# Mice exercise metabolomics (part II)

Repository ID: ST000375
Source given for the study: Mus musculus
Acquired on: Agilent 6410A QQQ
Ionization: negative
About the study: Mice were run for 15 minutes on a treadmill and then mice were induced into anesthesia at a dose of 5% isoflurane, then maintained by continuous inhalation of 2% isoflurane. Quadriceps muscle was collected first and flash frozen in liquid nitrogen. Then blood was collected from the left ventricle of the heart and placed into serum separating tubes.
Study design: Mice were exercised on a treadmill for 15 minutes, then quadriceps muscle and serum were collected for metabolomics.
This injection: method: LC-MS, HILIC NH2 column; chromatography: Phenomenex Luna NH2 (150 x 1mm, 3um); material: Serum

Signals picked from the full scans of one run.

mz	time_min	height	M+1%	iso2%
239.083	5.07	3.8e3	-	-
187.104	5.09	4.8e3	-	-
145.090	5.09	4.5e3	-	-
93.038	5.09	2.0e3	-	-
242.085	5.10	5.4e3	-	-
241.221	5.10	3.4e3	-	-
215.097	5.12	5.6e3	-	-
288.066	5.12	1.7e3	-	-
569.282	5.14	1.6e3	-	-
199.102	5.15	2.8e3	-	-
319.097	5.15	2.3e3	-	-
209.085	5.17	3.9e3	-	-
222.999	5.17	2.8e3	-	-
113.064	5.17	2.1e3	-	-
317.150	5.17	1.9e3	-	-
248.979	5.19	5.4e3	-	-
208.077	5.19	3.7e3	-	-
220.123	5.19	2.0e3	-	-
229.157	5.20	4.7e3	-	-
239.082	5.20	3.0e3	-	-
246.013	5.20	2.8e3	-	-
293.183	5.20	1.6e3	-	-
253.223	5.22	3.0e3	-	-
294.060	5.22	2.1e3	-	-
331.159	5.22	1.7e3	-	-
431.318	5.24	3.6e3	-	-
497.281	5.24	2.2e3	-	-
329.165	5.24	1.7e3	-	-
130.085	5.25	4.3e3	-	-
446.292	5.25	2.9e3	-	-
229.092	5.25	2.4e3	-	-
127.054	5.27	4.8e3	-	-
217.092	5.27	3.8e3	22	-
499.293	5.27	2.9e3	-	-
265.149	5.27	2.3e3	-	-
352.086	5.27	2.0e3	-	-
233.050	5.27	1.7e3	-	-
345.153	5.29	3.5e3	-	-
173.070	5.29	3.4e3	-	-
128.041	5.29	2.0e3	-	-
387.187	5.29	2.0e3	-	-
415.180	5.29	1.8e3	-	-
465.251	5.30	3.4e3	-	-
88.045	5.30	2.3e3	-	-
241.111	5.30	1.9e3	-	-
256.099	5.32	1.8e3	-	-
352.091	5.34	2.0e3	-	-
231.092	5.34	1.8e3	-	-
225.077	5.35	3.5e3	-	-
333.164	5.35	1.8e3	-	-
405.207	5.35	1.7e3	-	-
318.104	5.37	4.4e3	-	-
138.032	5.37	2.4e3	-	-
199.083	5.37	2.2e3	-	-
302.109	5.37	1.8e3	-	-
269.248	5.37	1.7e3	-	-
314.129	5.37	1.7e3	-	-
127.053	5.39	4.6e3	-	-
141.019	5.40	2.4e3	-	-
157.084	5.40	2.3e3	-	-
245.108	5.40	2.1e3	-	-
347.174	5.40	1.9e3	-	-
239.083	5.42	1.6e3	-	-
157.089	5.44	1.9e3	-	-
138.058	5.45	2.5e3	-	-
230.994	5.47	1.9e3	-	-
245.110	5.50	1.9e3	-	-
242.180	5.52	5.8e3	-	-
127.056	5.52	4.5e3	-	-
345.159	5.52	2.6e3	-	-
171.086	5.54	2.5e3	-	-
130.995	5.54	1.8e3	-	-
217.099	5.55	1.9e3	-	-
243.183	5.57	1.8e3	-	-
154.950	5.59	5.9e3	-	-
233.050	5.59	2.6e3	-	-
136.039	5.59	2.1e3	-	-
159.069	5.59	2.0e3	-	-
217.095	5.60	2.0e3	-	-
233.054	5.60	1.9e3	-	-
514.292	5.62	2.2e3	-	-
143.075	5.64	2.2e3	-	-
331.167	5.64	2.0e3	-	-
333.160	5.64	1.8e3	-	-
197.073	5.65	5.1e3	-	-
157.017	5.65	3.5e3	-	-
241.220	5.65	3.1e3	-	-
185.101	5.67	6.2e3	-	-
115.045	5.67	2.3e3	-	-
209.082	5.69	1.8e3	-	-
173.092	5.70	2.9e3	-	-
136.036	5.70	2.4e3	-	-
241.110	5.70	1.9e3	-	-
317.155	5.72	1.7e3	-	-
373.190	5.72	1.6e3	-	-
230.994	5.72	1.6e3	-	-
470.288	5.75	1.7e3	-	-
143.110	5.80	3.5e3	-	-
279.236	5.80	2.9e3	24	-
128.039	5.82	3.2e3	-	-
318.107	5.84	1.7e3	-	-
194.943	5.84	1.7e3	-	-
392.292	5.85	2.5e3	-	-
333.161	5.85	1.9e3	-	-
284.271	5.87	2.2e3	-	-
242.184	5.87	1.9e3	-	-
271.103	5.87	1.8e3	-	-
169.076	5.89	2.5e3	-	-
199.077	5.89	1.9e3	-	-
173.962	5.92	1.6e3	-	-
247.057	5.94	2.3e3	-	-
271.098	5.94	2.2e3	-	-
269.251	5.94	2.1e3	-	-
208.074	5.95	5.2e3	-	-
389.192	5.97	1.8e3	-	-
168.080	5.99	2.3e3	-	-
206.015	5.99	1.7e3	-	-
177.049	5.99	1.6e3	-	-
256.241	6.00	3.9e3	-	-
185.155	6.00	1.8e3	-	-
136.942	6.02	2.1e3	-	-
209.078	6.02	1.8e3	-	-
265.152	6.04	3.4e3	-	-
247.062	6.05	2.4e3	-	-
285.052	6.07	1.9e3	-	-
241.114	6.07	1.7e3	-	-
165.050	6.09	2.5e3	-	-
173.094	6.09	2.2e3	-	-
293.182	6.09	2.2e3	-	-
116.966	6.10	2.4e3	-	-
233.052	6.12	2.6e3	-	-
269.249	6.12	2.0e3	-	-
331.156	6.12	1.8e3	-	-
230.992	6.14	1.8e3	-	-
169.073	6.17	2.3e3	-	-
143.111	6.20	4.2e3	-	-
265.149	6.20	3.1e3	-	-
431.229	6.20	1.7e3	-	-
463.235	6.22	2.8e3	-	-
375.195	6.22	1.8e3	-	-
227.206	6.25	4.1e3	-	-
271.099	6.25	2.1e3	-	-
333.164	6.25	1.8e3	-	-
121.033	6.27	2.2e3	-	-
267.080	6.29	2.8e3	-	-
347.177	6.29	2.0e3	-	-
130.086	6.29	1.7e3	-	-
145.055	6.29	1.7e3	-	-
185.154	6.30	1.6e3	-	-
435.229	6.30	1.6e3	-	-
185.097	6.32	4.6e3	-	-
141.020	6.35	2.9e3	-	-
391.196	6.35	1.9e3	-	-
170.077	6.37	5.7e3	-	-
333.158	6.37	2.3e3	-	-
177.038	6.37	2.2e3	-	-
347.172	6.37	2.1e3	-	-
115.041	6.37	2.0e3	-	-
447.233	6.37	1.7e3	-	-
127.043	6.39	2.6e3	-	-
391.201	6.39	2.0e3	-	-
403.204	6.39	1.7e3	-	-
203.075	6.40	2.1e3	-	-
373.193	6.40	1.8e3	-	-
392.142	6.42	2.4e3	-	-
182.057	6.42	2.2e3	-	-
406.158	6.42	1.8e3	-	-
383.127	6.44	4.6e3	29	-
253.217	6.44	2.9e3	-	-
269.247	6.44	2.0e3	-	-
163.043	6.45	2.9e3	-	-
465.244	6.47	2.0e3	-	-
449.300	6.50	3.0e3	-	-
241.117	6.50	2.5e3	-	-
179.057	6.50	2.0e3	-	-
182.061	6.52	2.2e3	-	-
317.160	6.54	1.9e3	-	-
134.062	6.54	1.8e3	-	-
262.073	6.54	1.7e3	-	-
259.124	6.57	1.6e3	-	-
155.075	6.59	1.9e3	-	-
113.061	6.60	2.3e3	-	-
155.073	6.60	2.1e3	-	-
241.219	6.62	3.5e3	22	-
169.071	6.62	1.9e3	-	-
269.250	6.65	2.1e3	-	-
219.085	6.65	1.6e3	-	-
285.102	6.67	5.5e3	23	-
249.022	6.69	5.2e3	13	-
125.012	6.70	5.2e3	-	-
164.001	6.70	2.0e3	-	-
407.198	6.70	1.7e3	-	-
215.094	6.70	1.7e3	-	-
171.142	6.72	5.2e3	-	-
573.315	6.72	1.6e3	-	-
126.005	6.75	6.6e3	-	-
327.065	6.75	4.7e3	-	-
227.203	6.75	4.0e3	-	-
271.090	6.75	2.6e3	-	-
418.004	6.77	1.7e3	-	-
